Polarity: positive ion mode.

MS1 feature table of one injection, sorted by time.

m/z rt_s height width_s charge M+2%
502.699 864 4.4e1 6 - -
291.597 864 4.3e1 3 2 -
701.403 864 1.7e1 5 - -
270.590 864 6.8e1 13 - -
780.770 864 2.0e1 4 - -
779.266 864 1.7e1 3 2 -
504.199 864 1.6e1 6 - -
1010.409 864 1.4e1 5 - -
494.449 864 1.3e1 4 - -
1019.388 865 5.2e1 3 - -
112.521 865 3.0e1 18 - -
764.423 865 2.8e1 5 - -
540.664 865 2.6e1 7 - -
780.753 865 1.8e1 7 2 -
536.159 865 5.2e1 16 - -
1043.350 865 2.6e1 5 - -
705.381 865 1.3e1 6 - -
139.992 866 7.2e1 14 - -
949.453 866 1.7e1 5 - -
511.702 866 4.6e1 3 - -
503.188 866 4.2e1 4 - -
337.265 866 2.5e1 10 - -
578.163 867 5.7e1 6 - -
580.164 867 2.5e1 5 - -
1025.350 867 1.9e1 3 - -
165.989 867 1.8e1 9 - -
101.076 867 2.9e1 5 - -
538.656 867 2.1e1 5 - -
493.178 867 2.1e1 3 - -
504.421 867 1.6e1 3 - -
115.973 868 2.3e1 4 - -
510.707 868 1.7e1 6 - -
503.687 868 1.5e1 7 - -
241.881 868 1.5e1 9 - -
101.515 868 1.4e1 4 - -
679.374 868 1.4e1 4 - -
449.232 869 7.9e1 11 - -
543.161 869 3.5e1 9 - -
272.085 869 2.3e1 9 - -
352.310 869 4.5e1 3 1 -
